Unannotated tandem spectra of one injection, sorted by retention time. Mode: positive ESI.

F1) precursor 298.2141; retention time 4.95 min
298.216 1.00
296.193 0.05
294.226 0.01
283.115 0.03
228.142 0.01
214.125 0.02
211.076 0.02
210.089 0.10
199.086 0.02
198.092 0.06
197.092 0.03
196.076 0.02
188.076 0.02
186.090 0.13
185.082 0.19
184.075 0.34
183.068 0.02
182.090 0.01
175.048 0.02
173.080 0.08
172.077 0.13
169.078 0.02
168.078 0.06
160.070 0.05
159.067 0.27
158.074 0.02
146.055 0.02
95.093 0.02

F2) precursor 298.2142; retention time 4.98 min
298.215 1.00
296.203 0.05
282.279 0.01
256.222 0.01
251.075 0.01
228.132 0.02
212.106 0.01
211.098 0.01
210.086 0.04
199.095 0.01
198.088 0.08
196.067 0.02
188.069 0.01
186.088 0.07
185.081 0.19
184.075 0.24
183.088 0.01
175.061 0.01
174.092 0.01
173.080 0.05
172.075 0.14
169.086 0.01
168.079 0.04
167.066 0.01
160.071 0.03
159.066 0.35
158.062 0.01
92.059 0.01

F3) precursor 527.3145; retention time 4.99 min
527.315 1.00
478.401 0.03
383.050 0.03
382.257 0.10
381.255 0.49
381.118 0.03
358.186 0.09
357.186 0.33
317.157 0.03
307.168 0.03
290.335 0.03
270.178 0.04
269.166 0.03
268.121 0.04
247.994 0.03
233.069 0.03
221.111 0.09
213.799 0.04
212.132 0.05
211.133 0.30
183.086 0.05
173.076 0.05
173.000 0.05
169.052 0.08
137.152 0.04
133.084 0.03
111.037 0.05

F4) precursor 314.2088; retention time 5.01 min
314.213 1.00
312.225 0.10
298.218 0.02
245.104 0.03
242.145 0.02
226.124 0.03
212.107 0.07
202.084 0.03
199.094 0.04
198.090 0.16
188.072 0.12
186.080 0.04
185.082 0.03
184.073 0.10
183.065 0.04
176.070 0.05
175.061 0.23
174.055 0.07
173.081 0.02
172.075 0.07
171.059 0.03
162.057 0.08
160.076 0.04
159.068 0.27
158.061 0.05
147.068 0.04
146.061 0.07
120.045 0.03

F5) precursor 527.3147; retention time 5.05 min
527.319 1.00
525.327 0.06
497.651 0.05
448.763 0.06
409.181 0.05
397.214 0.05
383.251 0.06
382.267 0.19
381.265 0.51
378.982 0.05
358.191 0.08
357.190 0.73
326.201 0.06
317.158 0.06
305.128 0.05
287.130 0.10
285.125 0.05
260.722 0.08
211.129 0.65
203.019 0.06
201.185 0.07
201.014 0.05
187.057 0.10
170.046 0.05
169.050 0.06
110.977 0.08
107.084 0.05
71.049 0.07

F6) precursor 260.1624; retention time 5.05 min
260.165 1.00
258.145 0.03
252.948 0.04
227.095 0.04
216.933 0.03
204.089 0.05
198.931 0.03
189.077 0.03
188.077 0.17
187.058 0.05
186.057 0.15
177.077 0.04
176.071 0.10
175.064 0.53
162.055 0.03
159.070 0.07
147.065 0.17
146.057 0.11
131.077 0.03
120.045 0.04
119.906 0.04
80.058 0.03

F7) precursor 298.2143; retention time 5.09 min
298.217 1.00
256.171 0.01
244.972 0.01
242.197 0.01
229.131 0.01
212.106 0.02
201.112 0.01
198.090 0.04
195.075 0.01
187.097 0.01
186.089 0.07
185.084 0.21
184.075 0.30
183.061 0.01
178.135 0.01
173.083 0.07
172.074 0.18
170.062 0.01
169.083 0.02
168.080 0.03
161.082 0.01
160.071 0.03
159.068 0.16
158.087 0.01
155.032 0.01
147.066 0.01
146.061 0.02
144.059 0.01

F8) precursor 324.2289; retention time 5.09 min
324.233 1.00
300.192 0.05
259.087 0.06
254.155 0.08
245.102 0.05
225.120 0.06
214.078 0.05
212.097 0.08
210.093 0.05
200.074 0.05
199.098 0.06
198.089 0.47
196.994 0.07
192.007 0.05
190.034 0.07
185.084 0.15
184.073 0.14
183.061 0.16
178.033 0.08
175.010 0.06
172.074 0.50
168.089 0.06
160.072 0.14
159.072 0.19
146.024 0.07
130.065 0.05
109.098 0.05
95.087 0.06

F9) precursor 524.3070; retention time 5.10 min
433.235 0.18
423.269 0.15
415.216 0.15
409.167 0.21
382.258 0.15
381.259 1.00
357.184 0.61
347.120 0.18
317.123 0.20
313.129 0.22
306.119 0.12
305.127 0.14
298.219 0.20
274.135 0.15
263.031 0.15
254.054 0.16
252.269 0.15
251.136 0.15
242.137 0.21
233.069 0.21
228.094 0.22
221.111 0.23
211.129 0.91
185.015 0.23
183.101 0.23
171.144 0.13
153.128 0.37
57.039 0.25

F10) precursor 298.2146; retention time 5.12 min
298.217 1.00
228.140 0.01
214.119 0.01
200.100 0.01
199.095 0.01
198.089 0.03
187.095 0.01
186.087 0.07
185.082 0.22
184.075 0.32
173.080 0.03
172.075 0.16
169.083 0.01
168.080 0.05
160.072 0.03
159.068 0.24
158.060 0.01
130.067 0.01

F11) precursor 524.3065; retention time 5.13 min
481.222 0.11
421.233 0.15
415.236 0.09
409.178 0.09
381.262 0.79
371.155 0.11
369.806 0.10
357.191 1.00
339.174 0.08
331.133 0.09
330.114 0.09
323.122 0.11
318.134 0.10
317.119 0.17
309.193 0.09
279.160 0.09
277.172 0.09
272.155 0.10
263.041 0.31
245.109 0.10
211.134 0.53
203.024 0.09
187.058 0.32
183.000 0.08
173.017 0.09
169.051 0.22
166.087 0.11
129.006 0.10

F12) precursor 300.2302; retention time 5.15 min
300.232 1.00
298.215 0.23
270.171 0.01
264.139 0.01
263.135 0.01
215.124 0.01
214.122 0.01
200.245 0.01
198.088 0.02
196.118 0.01
186.091 0.04
185.081 0.05
184.074 0.12
177.040 0.01
175.058 0.01
173.079 0.05
172.074 0.18
171.069 0.01
168.083 0.01
167.072 0.01
166.013 0.01
160.071 0.05
159.068 0.28
131.061 0.01
120.045 0.01

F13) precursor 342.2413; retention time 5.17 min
342.240 1.00
340.227 0.62
324.233 0.22
322.217 0.07
253.140 0.06
252.137 0.09
237.105 0.06
230.123 0.12
214.093 0.06
207.040 0.08
200.110 0.06
198.097 0.17
188.070 0.23
187.058 0.06
186.078 0.16
186.056 0.17
185.076 0.10
184.074 0.19
176.065 0.06
173.085 0.14
172.077 0.11
170.054 0.08
165.972 0.06
162.048 0.12
160.072 0.05
159.068 0.35
158.056 0.13
112.994 0.06

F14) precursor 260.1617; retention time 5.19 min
258.144 0.30
245.101 0.07
225.033 0.06
207.040 0.09
201.076 0.10
188.065 0.18
187.053 0.08
186.056 0.38
184.079 0.07
177.158 0.06
176.063 0.09
175.062 1.00
161.053 0.12
159.072 0.14
158.062 0.10
147.069 0.25
146.061 0.08
128.059 0.07

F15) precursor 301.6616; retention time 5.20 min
299.353 0.15
299.222 0.45
298.201 0.18
286.190 0.19
284.166 0.27
281.123 0.20
279.863 0.24
245.115 0.27
217.110 0.15
203.060 0.14
199.101 0.21
188.067 0.53
186.091 0.41
185.075 0.17
175.062 0.45
174.058 0.22
172.069 0.61
159.066 1.00
142.077 0.17
136.993 0.18
121.017 0.22

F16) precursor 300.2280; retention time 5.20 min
300.231 0.87
298.218 1.00
266.193 0.05
263.103 0.10
228.132 0.09
219.068 0.05
202.061 0.05
201.076 0.05
200.065 0.09
188.079 0.05
186.082 0.06
185.075 0.05
184.074 0.12
172.070 0.06
168.081 0.05
161.073 0.07
159.067 0.25
153.022 0.05
146.061 0.07

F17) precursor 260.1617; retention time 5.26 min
260.164 1.00
258.151 0.05
203.051 0.03
188.073 0.07
187.058 0.03
186.054 0.05
184.071 0.05
181.065 0.03
177.065 0.03
176.066 0.08
175.062 0.22
174.050 0.05
172.071 0.03
159.066 0.04
158.060 0.04
157.102 0.04
147.066 0.08
146.057 0.04
133.047 0.03

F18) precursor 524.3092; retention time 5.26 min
433.252 0.10
419.220 0.10
415.238 0.29
409.182 0.25
397.785 0.10
381.259 1.00
357.192 0.57
331.136 0.30
330.125 0.11
329.125 0.09
305.124 0.11
288.145 0.11
281.101 0.10
261.823 0.12
211.129 0.62
209.081 0.13
203.029 0.12
187.058 0.12
183.017 0.12
179.040 0.11
171.136 0.25
153.128 0.21
140.977 0.11
135.114 0.15
129.056 0.09
112.994 0.11
98.973 0.11
86.034 0.10

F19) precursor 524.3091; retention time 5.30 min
433.245 0.14
415.240 0.12
409.174 0.13
391.161 0.13
382.260 0.09
381.258 1.00
373.223 0.09
357.188 0.65
332.144 0.08
331.147 0.09
305.125 0.34
287.119 0.11
263.110 0.08
251.095 0.08
245.105 0.14
227.093 0.08
221.035 0.07
211.130 0.96
207.015 0.08
203.021 0.08
187.057 0.15
182.991 0.09
171.140 0.13
169.041 0.11
158.988 0.09
153.125 0.26
135.117 0.09
71.049 0.10

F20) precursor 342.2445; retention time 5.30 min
342.240 1.00
340.229 0.07
324.229 0.17
270.967 0.04
264.117 0.05
245.111 0.05
244.144 0.07
230.119 0.04
216.134 0.05
201.076 0.05
200.102 0.07
199.097 0.05
188.070 0.05
185.092 0.07
184.070 0.07
176.971 0.06
174.984 0.07
172.072 0.08
171.135 0.04
162.059 0.11
160.067 0.10
159.071 0.12
130.064 0.05
107.084 0.06

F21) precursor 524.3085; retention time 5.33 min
415.233 0.11
381.262 0.64
357.185 0.72
331.146 0.09
330.705 0.05
329.130 0.10
317.127 0.07
305.119 0.13
263.048 0.10
245.103 0.13
227.094 0.07
221.034 0.05
219.012 0.06
211.131 1.00
207.016 0.05
203.023 0.07
186.085 0.09
177.006 0.05
175.058 0.07
171.136 0.07
170.994 0.05
169.044 0.06
154.129 0.06
130.997 0.05
111.118 0.05
109.105 0.05
101.057 0.05
71.051 0.06

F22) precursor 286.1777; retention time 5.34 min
286.179 1.00
270.181 0.02
230.136 0.02
214.085 0.04
204.973 0.02
203.084 0.02
202.083 0.11
201.082 0.03
200.074 0.06
199.066 0.03
198.087 0.02
189.070 0.10
188.071 0.20
187.056 0.14
186.054 0.37
184.077 0.04
176.067 0.05
175.066 0.21
174.050 0.05
172.080 0.02
168.081 0.02
162.062 0.02
159.077 0.04
147.067 0.10
146.060 0.09
142.069 0.02
133.047 0.03
104.045 0.03

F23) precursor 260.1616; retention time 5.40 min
260.163 1.00
258.143 0.06
252.067 0.03
228.095 0.04
202.099 0.03
200.075 0.03
190.084 0.05
188.073 0.11
186.053 0.04
185.050 0.03
178.068 0.06
176.074 0.04
175.062 0.51
161.099 0.03
149.013 0.03
147.061 0.04
146.059 0.09
130.072 0.04
118.063 0.03
105.075 0.04
104.055 0.04

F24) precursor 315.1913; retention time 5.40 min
313.211 0.23
312.183 0.17
268.268 0.14
230.140 0.28
228.104 0.19
218.070 0.14
202.086 0.19
200.081 0.17
198.090 0.30
197.093 0.19
189.066 0.23
188.069 0.28
187.056 0.26
186.086 0.34
185.072 0.15
176.074 0.15
175.064 1.00
174.050 0.19
173.076 0.21
172.063 0.15
170.096 0.17
159.068 0.19
154.010 0.13
146.063 0.15
132.042 0.24
130.058 0.14

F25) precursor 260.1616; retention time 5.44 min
260.163 1.00
258.144 0.06
217.017 0.05
202.081 0.05
190.957 0.04
188.072 0.17
186.057 0.16
176.056 0.11
175.063 0.49
159.064 0.12
153.094 0.05
147.064 0.08
146.061 0.06
144.082 0.07
119.068 0.05

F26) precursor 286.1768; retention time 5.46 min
286.181 1.00
263.125 0.03
207.104 0.04
202.087 0.12
201.076 0.06
200.076 0.06
198.085 0.07
197.083 0.04
189.074 0.05
188.067 0.36
187.115 0.05
187.059 0.10
186.054 0.48
176.065 0.05
175.064 0.49
174.051 0.04
172.079 0.07
162.050 0.03
160.080 0.03
159.063 0.06
147.066 0.08
146.057 0.10
143.104 0.04
133.055 0.04
132.042 0.03
129.062 0.03
117.054 0.04
104.052 0.03

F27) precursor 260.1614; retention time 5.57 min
260.162 1.00
258.145 0.12
245.112 0.05
212.236 0.05
200.092 0.05
198.922 0.05
189.076 0.15
188.070 0.16
187.153 0.05
186.051 0.05
176.071 0.08
175.062 0.66
174.068 0.05
173.134 0.05
172.071 0.04
159.071 0.10
147.066 0.06
146.059 0.06

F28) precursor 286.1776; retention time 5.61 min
286.180 1.00
284.327 0.05
241.185 0.04
215.086 0.04
214.107 0.03
203.060 0.04
202.094 0.04
201.067 0.03
200.072 0.09
199.056 0.04
198.077 0.03
189.079 0.04
188.069 0.27
187.054 0.09
186.055 0.62
185.075 0.04
176.061 0.04
175.062 0.73
174.057 0.08
162.062 0.03
159.073 0.03
146.063 0.12
144.036 0.04
130.079 0.04
95.086 0.05
91.047 0.04

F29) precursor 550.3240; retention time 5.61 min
461.269 0.09
442.262 0.09
408.277 0.17
407.275 1.00
389.274 0.10
357.189 0.88
337.169 0.09
329.141 0.12
305.121 0.17
277.129 0.10
269.106 0.18
263.038 0.21
247.034 0.09
245.114 0.09
245.041 0.16
235.097 0.11
229.112 0.09
219.012 0.08
212.135 0.10
211.129 0.47
194.968 0.12
191.980 0.10
187.057 0.12
179.140 0.15
166.992 0.09
159.003 0.10
153.125 0.12
135.114 0.08

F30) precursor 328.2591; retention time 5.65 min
328.263 1.00
326.380 0.09
326.241 0.77
325.221 0.07
289.141 0.08
273.144 0.09
271.125 0.12
263.097 0.14
255.111 0.11
254.145 0.07
245.101 0.10
237.115 0.10
230.127 0.12
203.055 0.10
198.093 0.13
193.086 0.07
191.186 0.09
185.075 0.37
184.079 0.15
172.062 0.08
171.086 0.10
160.072 0.06
159.071 0.23
147.042 0.11
98.972 0.11
70.069 0.12

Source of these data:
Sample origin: Pseudomonas aeruginosa
Mass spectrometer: microTOF LC
Sample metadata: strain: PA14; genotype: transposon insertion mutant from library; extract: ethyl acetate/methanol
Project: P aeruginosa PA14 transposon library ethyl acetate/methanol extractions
